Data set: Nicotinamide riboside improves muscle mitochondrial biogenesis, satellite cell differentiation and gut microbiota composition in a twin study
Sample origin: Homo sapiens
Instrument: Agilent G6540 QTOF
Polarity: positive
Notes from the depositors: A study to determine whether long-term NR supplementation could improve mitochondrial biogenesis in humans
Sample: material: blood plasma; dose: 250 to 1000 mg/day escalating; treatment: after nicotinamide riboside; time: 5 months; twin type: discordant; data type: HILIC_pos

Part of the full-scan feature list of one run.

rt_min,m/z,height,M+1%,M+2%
1.40,384.224,5.9e2,-,-
1.40,1053.690,5.3e2,-,-
1.40,523.114,5.3e2,-,-
1.40,178.158,4.0e2,-,-
1.40,356.191,4.0e2,-,-
1.41,271.166,1.5e3,-,-
1.41,219.013,7.1e2,-,-
1.41,532.339,6.3e2,-,-
1.41,157.133,6.1e2,-,-
1.41,1585.018,5.4e2,104,-
1.41,1068.139,5.1e2,-,-
1.41,322.287,4.9e2,-,-
1.41,1094.603,4.6e2,-,-
1.41,243.207,4.0e2,-,-
1.43,1559.003,2.1e3,79,75
1.43,987.642,1.3e3,-,-
1.43,619.258,1.2e3,-,-
1.43,521.165,9.5e2,-,-
1.43,578.396,8.2e2,-,-
1.43,212.141,6.9e2,-,-
1.43,1092.587,6.5e2,-,-
1.43,1301.902,4.5e2,-,-
1.43,1279.916,4.1e2,-,-
1.44,1054.633,9.5e2,-,-
1.44,257.114,8.0e2,-,-
1.44,1556.991,7.9e2,71,-
1.44,761.588,6.1e2,-,-
1.44,1277.902,5.4e2,96,-
1.44,585.475,4.7e2,-,-
1.44,150.127,4.3e2,-,-
1.45,1080.601,1.7e3,67,-
1.45,257.112,9.1e2,-,-
1.45,497.130,8.7e2,-,-
1.45,1053.630,8.2e2,-,-
1.45,963.641,7.6e2,-,-
1.45,534.797,4.5e2,-,-
1.45,783.467,4.0e2,-,-
1.46,166.062,2.0e3,-,-
1.46,554.393,1.9e3,-,-
1.46,313.272,1.3e3,-,-
1.46,1030.130,1.2e3,161,-
1.46,1068.584,7.5e2,-,-
1.46,1532.994,7.0e2,95,-
1.47,1508.989,1.5e3,74,-
1.47,104.107,9.6e2,-,-
1.47,283.238,6.5e2,-,-
1.47,1253.902,6.2e2,87,63
1.47,670.328,5.9e2,-,-
1.48,1044.584,1.4e3,53,-
1.48,318.228,1.1e3,-,-
1.48,770.458,9.9e2,83,-
1.48,497.228,7.7e2,-,-
1.48,1035.636,5.3e2,-,-
1.48,788.606,4.6e2,-,-
1.49,1011.638,1.1e3,66,-
1.49,540.304,6.0e2,-,-
1.49,550.390,4.9e2,-,-
1.49,667.953,4.2e2,-,-
1.49,746.564,3.9e2,-,-
1.50,595.255,1.7e3,45,-
1.50,506.358,1.3e3,41,-
1.50,574.318,9.8e2,-,-
1.50,1001.673,8.2e2,-,-
1.50,988.645,6.9e2,-,-
1.50,999.659,5.1e2,-,-
1.50,476.312,4.4e2,-,-
1.50,659.511,4.3e2,-,-
1.50,673.325,3.6e2,-,-
1.51,1001.660,1.0e3,53,-
1.51,532.282,9.6e2,-,-
1.51,243.288,9.6e2,-,-
1.51,975.644,5.3e2,-,-
1.51,440.384,4.6e2,-,-
1.51,195.185,4.5e2,-,-
1.51,505.347,3.6e2,-,-
1.52,132.102,2.3e3,-,-
1.52,513.419,7.8e2,-,-
1.52,834.593,4.9e2,68,-
1.52,445.638,4.7e2,-,-
1.52,199.180,4.4e2,-,-
1.52,262.253,4.4e2,-,-
1.52,157.170,4.1e2,-,-
1.53,632.186,5.7e2,-,-
1.53,440.377,5.2e2,-,-
1.53,203.063,5.1e2,-,-
1.53,307.144,4.8e2,-,-
1.53,709.102,4.3e2,-,-
1.53,630.181,4.3e2,-,-
1.54,154.061,2.2e3,-,-
1.54,319.166,2.1e3,-,-
1.54,286.104,1.9e3,-,-
1.54,175.002,9.8e2,-,-
1.54,242.223,9.2e2,-,-
1.54,391.284,6.1e2,-,-
1.54,710.204,5.5e2,-,-
1.54,116.070,4.1e2,-,-
1.54,675.673,4.0e2,-,-
1.54,712.100,3.8e2,-,-
1.55,308.294,1.8e3,-,-
1.55,492.309,1.6e3,-,-
1.55,428.338,8.5e2,-,-
1.55,351.262,6.0e2,-,-
1.55,156.112,4.8e2,-,-
1.55,756.547,4.4e2,-,-
1.55,532.439,3.7e2,-,-
1.55,713.099,3.6e2,-,-
1.56,963.641,1.1e3,40,-
1.56,72.081,8.9e2,-,-
1.56,515.413,4.6e2,-,-
1.56,325.202,4.1e2,-,-
1.56,533.287,4.0e2,-,-
1.56,710.209,3.9e2,-,-
1.57,244.191,1.3e3,-,-
1.57,480.345,9.3e2,-,-
1.57,122.054,7.0e2,-,-
1.57,205.064,7.0e2,-,-
1.57,168.121,6.2e2,-,-
1.57,210.160,5.6e2,-,-
1.57,585.481,4.2e2,-,-
1.57,538.535,3.7e2,-,-
1.58,506.263,1.0e3,-,-
1.58,598.387,9.9e2,32,-
1.58,347.234,6.3e2,-,-
1.58,301.117,5.5e2,-,-
1.58,251.152,4.6e2,-,-
1.58,171.150,4.5e2,-,-
1.59,226.180,1.1e3,-,-
1.59,500.303,4.9e2,-,-
1.60,362.761,1.1e3,50,-
1.60,522.286,8.4e2,-,-
1.60,312.156,7.5e2,-,-
1.60,290.285,6.0e2,-,-
1.60,269.149,5.1e2,-,-
1.61,464.282,7.8e2,-,-
1.61,213.195,5.4e2,-,-
1.61,146.027,4.9e2,-,-
1.61,346.133,4.0e2,-,-
1.62,229.199,6.2e2,-,-
1.63,301.187,1.0e3,-,-
1.63,466.291,5.6e2,-,-
1.64,88.086,1.5e3,-,-
1.64,137.070,4.0e2,-,-
1.65,85.051,1.9e3,-,-
1.65,71.060,1.7e3,-,-
1.65,256.176,4.4e2,-,-
1.66,702.540,6.0e2,-,-
1.66,300.202,5.4e2,-,-
1.66,292.153,5.1e2,-,-
1.66,193.142,4.7e2,-,-
1.67,266.221,5.6e2,-,-
1.67,234.094,4.2e2,-,-
1.67,214.183,3.7e2,-,-
1.67,334.305,3.6e2,-,-
1.68,227.173,1.5e3,-,-
1.68,359.126,6.0e2,-,-
1.68,408.330,4.5e2,-,-
1.68,181.169,4.4e2,-,-
1.68,196.145,4.2e2,-,-
1.69,384.347,1.4e3,-,-
1.69,515.415,4.3e2,-,-
1.69,257.219,4.0e2,-,-
1.70,319.284,4.5e2,-,-
1.70,344.224,3.9e2,-,-
1.71,302.195,2.2e3,-,-
1.71,777.694,9.5e2,-,-
1.71,203.064,5.8e2,-,-
1.71,195.147,5.8e2,-,-
1.71,454.370,5.7e2,-,-
1.71,172.097,4.5e2,-,-
1.71,206.191,4.2e2,-,-
1.71,787.601,3.6e2,-,-
1.72,538.539,4.8e2,-,-
1.73,245.150,1.7e3,-,-
1.73,548.274,1.1e3,-,-
1.73,145.985,8.8e2,-,-
1.73,440.277,7.6e2,-,-
1.73,154.072,6.5e2,-,-
1.73,316.321,6.1e2,-,-
1.73,229.196,5.5e2,-,-
1.73,234.222,4.7e2,-,-
1.73,266.104,3.8e2,-,-
1.74,382.379,6.2e2,-,-
1.74,322.285,6.1e2,-,-
1.74,168.124,5.7e2,-,-
1.74,440.385,4.5e2,-,-
1.74,675.674,4.4e2,-,-
1.74,363.306,4.3e2,-,-
1.74,234.099,3.8e2,-,-
1.74,213.142,3.8e2,-,-
1.74,327.199,3.7e2,-,-
1.75,372.272,5.2e2,-,-
1.75,124.039,3.8e2,-,-
1.76,524.274,1.3e3,-,-
1.76,171.149,6.0e2,-,-
1.76,346.132,4.4e2,-,-
1.76,209.164,3.8e2,-,-
1.77,513.337,6.3e2,-,-
1.77,601.471,6.3e2,-,-
1.77,534.318,4.0e2,-,-
1.77,111.091,4.0e2,-,-
